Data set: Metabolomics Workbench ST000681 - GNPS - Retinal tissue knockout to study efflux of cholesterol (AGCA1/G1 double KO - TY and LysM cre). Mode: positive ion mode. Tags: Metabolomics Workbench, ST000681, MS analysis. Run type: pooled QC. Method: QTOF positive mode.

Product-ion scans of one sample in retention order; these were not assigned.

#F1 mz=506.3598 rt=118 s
    506.360 | 100
    489.214 | 15
    433.152 | 51
    377.093 | 20
    337.202 | 12
    335.176 | 5
    325.211 | 43
    321.026 | 8
    319.197 | 8
    303.232 | 6
    301.139 | 37
    240.098 | 4
    184.073 | 5
    181.026 | 3

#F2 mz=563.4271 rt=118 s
    563.428 | 96
    548.371 | 100
    548.300 | 21
    531.272 | 49
    530.360 | 9
    526.431 | 40
    489.242 | 4
    411.184 | 4
    397.199 | 5
    339.250 | 21
    327.202 | 9
    263.130 | 6
    184.074 | 19
    119.086 | 4

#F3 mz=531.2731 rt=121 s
    531.275 | 100
    521.420 | 4
    508.377 | 19
    504.259 | 3
    503.410 | 3
    472.290 | 3
    465.181 | 3
    411.181 | 6
    397.202 | 8
    307.118 | 5
    263.128 | 6
    235.148 | 3
    133.065 | 11
    119.086 | 47

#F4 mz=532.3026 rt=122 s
    511.360 | 100
    511.197 | 32
    493.347 | 9
    473.263 | 47
    455.137 | 16
    433.156 | 5
    412.184 | 5
    398.204 | 7
    327.290 | 3
    184.073 | 12
    133.065 | 9
    120.089 | 16
    119.086 | 42
    104.107 | 4

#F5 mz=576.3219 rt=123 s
    576.325 | 100
    574.495 | 1
    547.357 | 6
    547.271 | 41
    532.279 | 1
    531.273 | 10
    488.281 | 1
    397.201 | 2
    263.130 | 2
    133.064 | 1
    119.086 | 4
    88.113 | 24

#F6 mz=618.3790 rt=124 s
    618.379 | 100
    616.412 | 1
    576.404 | 1
    576.325 | 18
    547.272 | 1
    531.275 | 3
    88.113 | 20

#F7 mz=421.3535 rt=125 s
    397.311 | 4
    397.260 | 8
    397.199 | 24
    394.352 | 49
    377.326 | 100
    329.245 | 31
    263.131 | 7
    239.146 | 8
    195.122 | 99
    191.180 | 5
    177.111 | 4
    135.078 | 4
    133.086 | 5
    59.064 | 4

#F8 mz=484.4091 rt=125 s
    484.411 | 18
    482.406 | 100
    467.382 | 3
    465.380 | 21
    443.335 | 15
    285.180 | 6
    284.179 | 6
    283.176 | 70
    239.149 | 3
    177.113 | 8
    133.086 | 9

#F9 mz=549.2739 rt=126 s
    532.280 | 100
    524.374 | 23
    489.220 | 3
    412.186 | 5
    398.207 | 9
    397.203 | 4
    308.122 | 2
    307.119 | 2
    264.132 | 5
    263.129 | 6
    184.074 | 15
    133.066 | 6
    120.090 | 10
    119.086 | 24

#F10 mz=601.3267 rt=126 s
    601.328 | 15
    553.260 | 100
    549.301 | 4
    532.281 | 25
    512.202 | 3
    456.140 | 4
    419.183 | 2
    71.062 | 5

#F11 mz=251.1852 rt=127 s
    149.061 | 13
    149.022 | 100
    125.080 | 4
    121.028 | 44
    117.090 | 11
    81.078 | 6
    65.038 | 3
    59.056 | 29
    59.050 | 40
    53.038 | 5

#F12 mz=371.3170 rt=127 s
    336.295 | 15
    251.194 | 67
    251.174 | 13
    251.145 | 7
    251.121 | 10
    153.070 | 10
    149.058 | 23
    149.021 | 59
    147.061 | 10
    137.131 | 7
    129.056 | 14
    121.032 | 18
    59.063 | 100
    57.077 | 14

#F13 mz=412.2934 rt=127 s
    395.284 | 24
    395.261 | 100
    371.199 | 95
    367.268 | 21
    353.292 | 21
    330.242 | 45
    203.132 | 47
    177.049 | 63
    175.133 | 57
    149.120 | 30
    133.063 | 36
    87.045 | 52
    59.063 | 44
    59.052 | 69

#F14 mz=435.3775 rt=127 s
    435.374 | 47
    417.344 | 14
    412.293 | 100
    395.261 | 84
    371.301 | 16
    371.202 | 22
    367.272 | 22
    330.241 | 28
    323.034 | 14
    251.181 | 13
    251.146 | 18
    203.125 | 13
    175.127 | 12
    59.062 | 57

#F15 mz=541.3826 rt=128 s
    506.359 | 4
    506.243 | 8
    489.217 | 52
    433.155 | 55
    377.092 | 100
    335.177 | 7
    321.029 | 54
    279.117 | 5
    271.207 | 3
    241.062 | 5
    223.052 | 5
    175.015 | 4
    165.031 | 6
    147.020 | 11

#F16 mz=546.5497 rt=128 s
    544.614 | 2
    541.388 | 5
    506.243 | 4
    489.214 | 20
    487.279 | 100
    433.153 | 23
    377.089 | 41
    341.305 | 39
    321.029 | 15
    146.981 | 34

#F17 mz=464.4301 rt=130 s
    446.305 | 6
    438.377 | 92
    438.207 | 5
    428.375 | 44
    421.351 | 60
    386.399 | 19
    301.142 | 11
    292.303 | 9
    239.149 | 100
    195.124 | 4
    177.110 | 4
    171.137 | 12
    133.085 | 8
    88.113 | 6

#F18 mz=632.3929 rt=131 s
    632.395 | 21
    604.361 | 14
    604.311 | 3
    592.468 | 11
    592.336 | 11
    589.439 | 6
    589.328 | 100
    575.464 | 2
    557.458 | 4
    551.452 | 2
    546.355 | 4
    531.271 | 3
    102.129 | 11

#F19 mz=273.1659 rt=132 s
    273.165 | 100
    256.260 | 11
    159.082 | 9
    143.092 | 5
    130.084 | 3
    123.074 | 5
    121.065 | 10
    59.064 | 30

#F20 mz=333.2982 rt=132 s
    309.216 | 59
    309.167 | 16
    309.139 | 22
    273.223 | 53
    273.182 | 32
    273.164 | 100
    273.105 | 9
    256.257 | 31
    256.232 | 9
    255.256 | 6
    191.149 | 5
    159.112 | 4
    151.105 | 7
    59.062 | 7

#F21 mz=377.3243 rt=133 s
    354.243 | 2
    350.326 | 25
    350.218 | 4
    336.220 | 3
    333.301 | 41
    331.215 | 24
    313.204 | 61
    295.192 | 8
    273.167 | 5
    256.264 | 2
    195.121 | 8
    151.096 | 100
    133.088 | 4

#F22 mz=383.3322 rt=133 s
    383.332 | 63
    377.313 | 7
    377.265 | 100
    377.202 | 8
    350.328 | 21
    333.302 | 25
    331.217 | 37
    313.206 | 59
    301.148 | 10
    295.198 | 4
    195.123 | 6
    151.097 | 25
    147.118 | 5
    119.086 | 12

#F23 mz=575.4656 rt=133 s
    575.469 | 77
    395.357 | 43
    383.333 | 78
    383.202 | 100
    378.332 | 66
    377.264 | 63
    333.301 | 24
    331.218 | 27
    328.182 | 28
    313.208 | 48
    280.165 | 44
    279.159 | 42
    195.122 | 47
    149.021 | 26

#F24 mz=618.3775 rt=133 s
    618.381 | 100
    575.464 | 60
    575.381 | 22
    557.453 | 10
    546.353 | 9
    395.357 | 14
    383.335 | 17
    383.201 | 20
    378.332 | 18
    377.265 | 18
    313.204 | 13
    280.165 | 9
    279.160 | 12
    88.112 | 29

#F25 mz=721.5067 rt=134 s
    721.512 | 54
    630.505 | 29
    630.447 | 5
    630.372 | 4
    628.500 | 100
    628.356 | 3
    618.478 | 22
    618.389 | 3
    611.475 | 2
    546.358 | 5
    487.280 | 3
    417.262 | 3
    416.259 | 3
    415.254 | 24

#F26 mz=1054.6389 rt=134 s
    1054.638 | 8
    721.505 | 100
    630.501 | 19
    630.407 | 3
    628.502 | 68
    618.475 | 17
    618.377 | 3
    611.461 | 4
    546.346 | 6
    524.370 | 64
    417.255 | 2
    415.254 | 13

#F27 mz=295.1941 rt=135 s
    295.195 | 76
    278.186 | 5
    277.216 | 4
    274.275 | 100
    274.172 | 5
    274.156 | 4
    237.180 | 5
    215.135 | 7
    173.128 | 5
    154.081 | 4
    133.061 | 16
    123.077 | 8
    121.099 | 6
    56.968 | 15

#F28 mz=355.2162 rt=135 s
    355.217 | 5
    345.230 | 3
    338.225 | 2
    331.216 | 59
    313.205 | 100
    313.141 | 6
    295.193 | 18
    274.270 | 6
    205.088 | 5
    149.024 | 24

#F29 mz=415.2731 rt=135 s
    415.278 | 6
    399.306 | 100
    399.259 | 3
    399.183 | 3
    394.346 | 11
    377.324 | 21
    373.230 | 7
    355.279 | 45
    355.219 | 10
    331.217 | 29
    313.206 | 54
    295.197 | 10
    195.122 | 11
    119.086 | 8

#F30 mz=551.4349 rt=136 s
    524.374 | 41
    506.363 | 26
    447.288 | 4
    341.306 | 12
    313.204 | 3
    258.110 | 2
    184.074 | 100
    125.000 | 10

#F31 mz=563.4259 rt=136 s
    563.427 | 47
    551.428 | 25
    551.367 | 12
    551.246 | 6
    534.296 | 6
    524.373 | 86
    506.361 | 60
    504.258 | 12
    447.288 | 6
    341.305 | 20
    331.219 | 13
    313.205 | 21
    283.187 | 5
    184.073 | 100

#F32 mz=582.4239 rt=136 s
    582.425 | 13
    563.430 | 2
    563.333 | 3
    524.371 | 100
    506.360 | 7
    184.073 | 11

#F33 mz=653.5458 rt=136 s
    653.549 | 10
    617.476 | 100
    617.180 | 3
    584.472 | 28
    526.381 | 7
    524.371 | 9
    371.228 | 6
    59.063 | 2

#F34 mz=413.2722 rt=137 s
    413.266 | 100
    396.259 | 6
    372.217 | 12
    313.205 | 19
    289.252 | 31
    289.168 | 5
    191.181 | 24
    175.134 | 2
    175.113 | 6
    161.141 | 2
    149.133 | 6
    133.061 | 11
    59.064 | 25
    59.051 | 3

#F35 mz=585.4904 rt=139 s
    568.452 | 3
    546.355 | 53
    527.381 | 8
    487.281 | 100
    443.254 | 3
    372.232 | 15
    371.228 | 13
    341.306 | 14
    177.113 | 4
    146.982 | 4
    133.086 | 6

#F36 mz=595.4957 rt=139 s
    595.495 | 6
    585.478 | 100
    577.485 | 13
    568.452 | 5
    560.472 | 3
    559.472 | 6
    546.355 | 13
    527.382 | 9
    487.282 | 24
    435.347 | 2
    391.361 | 2
    372.233 | 16
    371.229 | 13
    177.112 | 3

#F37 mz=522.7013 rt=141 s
    505.415 | 9
    504.432 | 7
    504.411 | 16
    504.345 | 17
    487.352 | 6
    486.393 | 5
    477.244 | 8
    469.419 | 9
    468.405 | 6
    445.281 | 5
    339.294 | 8
    184.073 | 100
    125.001 | 7
    104.106 | 6

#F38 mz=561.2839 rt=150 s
    561.288 | 37
    501.377 | 100
    59.062 | 4

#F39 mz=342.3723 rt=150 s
    342.374 | 100
    339.253 | 2
    339.225 | 5
    339.182 | 3
    327.293 | 3
    327.226 | 66
    327.078 | 9
    325.306 | 2
    301.143 | 24
    298.352 | 2
    251.041 | 2
    233.035 | 2
    152.061 | 2
    57.072 | 2

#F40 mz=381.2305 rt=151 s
    357.228 | 4
    342.373 | 100
    342.244 | 4
    339.224 | 47
    339.183 | 2
    327.228 | 38
    327.083 | 5
    321.212 | 17
    310.229 | 2
    301.142 | 24
    102.126 | 3

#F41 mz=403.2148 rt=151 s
    403.212 | 20
    381.285 | 7
    381.232 | 10
    357.227 | 9
    342.374 | 85
    342.100 | 2
    340.238 | 3
    340.222 | 3
    339.221 | 100
    327.226 | 32
    327.077 | 6
    321.209 | 16
    301.140 | 17

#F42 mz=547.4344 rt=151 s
    547.435 | 15
    529.417 | 5
    488.283 | 10
    403.363 | 6
    403.214 | 37
    381.225 | 6
    362.230 | 5
    357.229 | 8
    342.373 | 68
    339.223 | 100
    327.228 | 27
    327.078 | 7
    321.211 | 15
    301.141 | 14

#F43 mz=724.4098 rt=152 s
    724.410 | 100
    695.359 | 39
    659.290 | 3
    88.113 | 17

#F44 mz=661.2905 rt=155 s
    661.295 | 55
    617.477 | 100
    589.327 | 16
    577.483 | 3
    553.257 | 6
    339.253 | 4
    337.237 | 4

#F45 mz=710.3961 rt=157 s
    710.395 | 80
    548.301 | 5
    531.273 | 100
    411.181 | 5
    397.201 | 9
    307.120 | 2
    263.128 | 8
    119.085 | 3
    74.097 | 10

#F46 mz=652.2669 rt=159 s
    635.289 | 19
    618.476 | 100
    618.381 | 16
    618.185 | 3

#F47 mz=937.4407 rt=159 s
    937.440 | 100
    659.288 | 100
    652.425 | 2
    652.318 | 2
    635.287 | 8
    618.478 | 10
    618.376 | 2
    301.141 | 46

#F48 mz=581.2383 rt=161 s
    581.242 | 33
    525.175 | 5
    510.391 | 100
    508.376 | 43
    337.023 | 2
    270.278 | 4
    184.073 | 6

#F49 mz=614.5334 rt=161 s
    614.530 | 5
    597.503 | 12
    581.241 | 66
    579.492 | 19
    561.481 | 6
    525.177 | 12
    510.391 | 100
    508.372 | 59
    393.082 | 5
    337.023 | 8
    317.268 | 17
    299.256 | 14
    281.248 | 11
    263.237 | 4

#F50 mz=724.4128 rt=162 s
    724.409 | 100
    695.358 | 86
    88.113 | 18

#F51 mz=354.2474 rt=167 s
    354.249 | 11
    337.221 | 20
    313.222 | 3
    313.168 | 5
    313.139 | 5
    303.145 | 4
    301.140 | 100
    205.086 | 9
    203.131 | 3
    175.130 | 7
    149.023 | 32
    117.092 | 4
    87.046 | 6
    59.051 | 10

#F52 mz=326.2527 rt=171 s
    309.228 | 100
    299.284 | 12
    299.260 | 18
    299.203 | 20
    299.138 | 16
    299.115 | 10
    273.167 | 100
    263.240 | 14
    243.061 | 17
    187.001 | 36
    175.133 | 26
    130.938 | 31
    117.089 | 19
    59.051 | 44

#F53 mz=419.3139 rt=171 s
    413.401 | 7
    413.329 | 12
    413.268 | 100
    413.207 | 7
    396.273 | 7
    326.246 | 5
    309.227 | 27
    301.135 | 8
    299.255 | 5
    299.139 | 5
    273.171 | 27
    187.005 | 6
    175.133 | 8
    149.023 | 7

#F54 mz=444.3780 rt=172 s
    427.378 | 13
    427.324 | 11
    419.303 | 10
    419.199 | 20
    419.141 | 12
    413.332 | 38
    413.272 | 100
    391.354 | 10
    309.230 | 51
    285.163 | 13
    273.166 | 39
    263.242 | 10
    149.023 | 11
    59.063 | 35

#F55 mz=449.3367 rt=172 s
    444.377 | 31
    444.353 | 21
    419.359 | 17
    413.336 | 34
    413.299 | 14
    413.274 | 98
    409.362 | 15
    391.337 | 12
    377.335 | 13
    326.270 | 13
    309.229 | 46
    279.238 | 12
    273.164 | 20
    59.064 | 100

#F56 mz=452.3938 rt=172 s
    452.391 | 40
    449.368 | 32
    449.344 | 60
    444.368 | 19
    435.386 | 19
    427.371 | 21
    419.352 | 19
    419.258 | 24
    413.325 | 21
    413.270 | 100
    396.277 | 19
    309.230 | 37
    273.166 | 35
    239.149 | 52

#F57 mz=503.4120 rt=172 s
    503.408 | 6
    466.388 | 3
    466.327 | 100
    452.398 | 3
    449.363 | 8
    449.323 | 3
    448.323 | 10
    413.333 | 3
    413.263 | 5
    392.294 | 4
    312.328 | 16
    309.226 | 3
    294.318 | 30
    239.149 | 4

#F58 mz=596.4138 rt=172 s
    596.412 | 6
    579.496 | 16
    579.472 | 7
    579.279 | 7
    561.489 | 34
    543.476 | 7
    503.422 | 6
    466.333 | 76
    449.351 | 7
    448.325 | 10
    413.263 | 6
    403.360 | 13
    301.141 | 100
    294.315 | 17

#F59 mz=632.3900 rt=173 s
    632.392 | 21
    596.421 | 23
    579.499 | 19
    579.393 | 16
    579.290 | 10
    561.487 | 61
    543.484 | 17
    503.405 | 13
    466.330 | 85
    449.370 | 14
    403.369 | 16
    301.143 | 100
    294.318 | 19
    279.233 | 10

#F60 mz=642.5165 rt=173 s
    632.432 | 18
    632.383 | 24
    596.494 | 10
    596.427 | 34
    596.396 | 11
    579.492 | 29
    579.302 | 14
    561.489 | 61
    543.479 | 16
    503.397 | 13
    466.330 | 80
    403.354 | 27
    301.141 | 100
    294.314 | 17

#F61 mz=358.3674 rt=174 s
    358.367 | 100
    341.317 | 5
    341.297 | 7
    341.095 | 31
    340.289 | 9
    335.222 | 5
    335.127 | 59
    300.266 | 6
    298.272 | 5
    292.979 | 11
    265.252 | 14
    247.040 | 6
    149.026 | 10
    135.117 | 8

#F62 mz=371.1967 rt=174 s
    371.197 | 16
    358.368 | 100
    358.300 | 16
    358.206 | 7
    357.300 | 9
    357.177 | 9
    341.094 | 25
    340.351 | 13
    340.295 | 6
    339.292 | 10
    335.252 | 10
    335.127 | 21
    292.986 | 6
    59.063 | 42

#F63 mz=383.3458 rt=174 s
    374.329 | 16
    358.368 | 91
    358.306 | 16
    357.296 | 99
    357.249 | 9
    341.091 | 19
    339.289 | 100
    335.125 | 19
    301.141 | 60
    283.263 | 15
    265.252 | 73
    247.244 | 33
    149.131 | 11
    135.117 | 10

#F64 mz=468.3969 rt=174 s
    468.392 | 44
    433.364 | 20
    415.357 | 13
    405.375 | 14
    383.331 | 100
    374.322 | 11
    358.370 | 50
    357.297 | 70
    341.101 | 13
    339.291 | 51
    301.140 | 51
    283.181 | 11
    265.253 | 52
    247.242 | 23

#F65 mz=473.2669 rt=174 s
    473.265 | 43
    468.400 | 41
    468.337 | 67
    433.366 | 22
    415.354 | 19
    405.373 | 23
    383.331 | 100
    358.369 | 45
    357.298 | 39
    339.290 | 27
    301.142 | 47
    283.175 | 21
    265.254 | 24
    59.062 | 31

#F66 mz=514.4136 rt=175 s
    473.360 | 46
    473.272 | 69
    468.388 | 31
    468.360 | 31
    468.330 | 37
    468.302 | 17
    451.374 | 33
    433.359 | 24
    383.329 | 100
    358.365 | 32
    357.303 | 48
    339.295 | 23
    301.142 | 32
    265.252 | 20

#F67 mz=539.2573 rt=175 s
    539.254 | 81
    536.408 | 100
    514.424 | 18
    497.379 | 20
    479.391 | 13
    473.357 | 25
    473.265 | 28
    468.403 | 15
    468.342 | 16
    383.333 | 29
    357.305 | 17
    339.290 | 15
    301.144 | 14
    159.079 | 60

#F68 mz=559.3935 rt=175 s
    539.396 | 15
    539.257 | 100
    536.404 | 52
    514.408 | 8
    483.195 | 23
    473.358 | 13
    468.409 | 9
    468.313 | 8
    383.332 | 11
    253.130 | 8
    231.080 | 12
    175.012 | 11
    159.080 | 50
    59.062 | 23

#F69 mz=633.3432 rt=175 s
    633.352 | 56
    559.466 | 54
    559.405 | 67
    539.442 | 20
    539.257 | 100
    536.414 | 34
    536.390 | 15
    514.414 | 27
    473.346 | 12
    383.335 | 13
    339.285 | 10
    231.080 | 14
    159.080 | 26
    59.062 | 37

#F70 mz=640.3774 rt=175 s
    633.524 | 41
    633.462 | 29
    633.427 | 45
    633.382 | 19
    633.354 | 63
    633.321 | 31
    559.455 | 100
    559.394 | 38
    539.258 | 89
    536.426 | 22
    536.402 | 39
    483.197 | 18
    473.360 | 18
    473.260 | 18

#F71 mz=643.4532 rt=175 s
    640.413 | 25
    640.362 | 53
    633.528 | 68
    633.497 | 21
    633.437 | 67
    633.387 | 30
    633.350 | 100
    559.470 | 72
    559.401 | 37
    539.458 | 22
    539.266 | 73
    539.240 | 30
    536.399 | 51
    468.395 | 18

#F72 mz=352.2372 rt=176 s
    352.239 | 41
    317.182 | 27
    317.129 | 10
    313.192 | 15
    313.163 | 11
    281.251 | 11
    245.215 | 12
    221.146 | 14
    205.090 | 34
    149.023 | 100
    115.079 | 14
    87.045 | 21
    74.097 | 100
    59.063 | 18

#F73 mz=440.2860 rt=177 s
    412.403 | 21
    412.302 | 22
    412.280 | 53
    395.274 | 43
    384.335 | 73
    384.291 | 20
    379.283 | 100
    367.272 | 88
    354.338 | 18
    337.224 | 54
    313.160 | 19
    233.174 | 22
    175.131 | 32
    87.045 | 21

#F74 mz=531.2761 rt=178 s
    531.274 | 100
    520.423 | 2
    503.411 | 3
    442.337 | 2
    425.311 | 3
    411.181 | 7
    397.201 | 10
    307.118 | 5
    263.127 | 9
    243.098 | 2
    235.147 | 3
    135.079 | 2
    133.064 | 13
    119.085 | 62

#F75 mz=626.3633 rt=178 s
    614.541 | 7
    614.484 | 5
    614.439 | 6
    597.508 | 15
    579.501 | 14
    561.491 | 9
    531.273 | 100
    411.181 | 5
    397.199 | 9
    317.270 | 33
    299.257 | 37
    281.247 | 30
    263.237 | 14
    245.227 | 8

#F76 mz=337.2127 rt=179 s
    337.210 | 6
    284.296 | 34
    235.169 | 11
    149.022 | 15
    59.063 | 100

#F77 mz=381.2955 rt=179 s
    381.301 | 42
    337.329 | 6
    337.262 | 5
    337.220 | 24
    337.202 | 14
    337.115 | 6
    284.330 | 11
    284.295 | 100
    279.089 | 7
    235.169 | 24
    149.022 | 29
    103.135 | 9
    102.130 | 19
    59.064 | 5

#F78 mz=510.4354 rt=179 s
    510.431 | 45
    493.419 | 16
    493.402 | 20
    381.317 | 17
    381.298 | 28
    381.282 | 17
    381.241 | 16
    337.220 | 35
    284.297 | 100
    283.176 | 11
    235.170 | 33
    185.091 | 13
    149.021 | 19
    133.087 | 13

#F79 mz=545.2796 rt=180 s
    545.278 | 34
    510.439 | 23
    510.400 | 4
    510.380 | 5
    493.412 | 21
    435.165 | 100
    381.300 | 22
    379.116 | 11
    337.218 | 10
    284.294 | 24
    229.002 | 33
    183.040 | 19
    165.029 | 7
    133.087 | 3

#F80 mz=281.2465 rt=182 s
    281.247 | 4
    251.203 | 3
    251.188 | 5
    207.092 | 18
    206.093 | 9
    151.028 | 100
    150.026 | 87
    149.023 | 90
    133.074 | 3
    123.033 | 4
    122.029 | 5
    121.028 | 6

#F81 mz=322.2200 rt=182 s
    305.279 | 10
    283.268 | 21
    283.219 | 11
    283.153 | 14
    281.181 | 10
    281.172 | 8
    281.159 | 18
    265.253 | 11
    207.087 | 20
    206.090 | 12
    151.029 | 100
    150.028 | 61
    149.023 | 62
    119.087 | 14

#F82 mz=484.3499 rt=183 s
    484.356 | 26
    410.382 | 13
    410.306 | 20
    410.275 | 22
    402.379 | 13
    402.357 | 66
    391.285 | 68
    385.338 | 27
    366.253 | 17
    279.157 | 24
    269.248 | 19
    167.036 | 20
    149.022 | 100
    101.061 | 19

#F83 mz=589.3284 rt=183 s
    589.326 | 71
    484.352 | 12
    484.322 | 4
    467.315 | 12
    410.394 | 3
    410.291 | 6
    410.261 | 4
    402.354 | 23
    391.322 | 4
    391.290 | 24
    366.278 | 4
    269.245 | 4
    149.022 | 14
    59.062 | 100

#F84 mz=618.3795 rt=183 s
    589.479 | 5
    589.437 | 11
    589.397 | 4
    589.325 | 100
    484.354 | 15
    467.332 | 7
    402.376 | 6
    402.354 | 11
    391.305 | 3
    391.285 | 7
    366.273 | 9
    279.155 | 5
    149.023 | 5
    88.113 | 11

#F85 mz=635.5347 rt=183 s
    635.534 | 37
    618.480 | 60
    618.431 | 13
    618.380 | 22
    589.327 | 100
    484.388 | 9
    484.340 | 12
    467.323 | 9
    410.274 | 13
    402.356 | 12
    391.287 | 17
    338.246 | 10
    337.240 | 8
    59.062 | 22

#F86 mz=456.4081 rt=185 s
    456.406 | 49
    449.372 | 13
    449.334 | 35
    449.293 | 11
    444.372 | 14
    444.260 | 21
    426.323 | 13
    426.262 | 11
    367.277 | 30
    362.324 | 18
    345.299 | 50
    328.224 | 10
    327.289 | 100
    253.251 | 13

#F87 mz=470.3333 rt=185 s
    470.334 | 53
    456.404 | 100
    456.323 | 32
    456.273 | 19
    453.303 | 25
    449.363 | 19
    449.343 | 30
    449.316 | 18
    426.292 | 29
    417.369 | 16
    409.282 | 32
    367.286 | 34
    345.297 | 47
    327.291 | 90

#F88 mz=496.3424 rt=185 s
    470.332 | 53
    470.250 | 29
    456.406 | 70
    453.312 | 40
    449.344 | 65
    444.267 | 24
    417.370 | 25
    409.282 | 18
    367.285 | 28
    345.306 | 45
    327.290 | 100
    283.181 | 19
    233.171 | 18
    184.073 | 24

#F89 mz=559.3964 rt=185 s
    559.393 | 31
    496.408 | 19
    496.333 | 100
    470.329 | 30
    456.410 | 33
    453.309 | 21
    449.350 | 45
    449.278 | 21
    443.394 | 22
    435.378 | 18
    345.301 | 20
    327.288 | 49
    184.071 | 32
    59.061 | 56

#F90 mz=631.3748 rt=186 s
    562.422 | 100
    559.485 | 14
    559.456 | 9
    559.411 | 7
    559.379 | 7
    496.417 | 6
    496.342 | 14
    456.400 | 10
    449.338 | 4
    444.370 | 4
    345.303 | 6
    327.291 | 7
    184.070 | 7
    59.063 | 7

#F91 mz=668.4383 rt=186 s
    668.442 | 18
    631.475 | 11
    631.406 | 10
    631.373 | 31
    562.426 | 100
    559.494 | 8
    559.465 | 15
    559.395 | 13
    496.346 | 15
    470.327 | 7
    461.398 | 7
    456.397 | 8
    449.351 | 6
    327.282 | 9
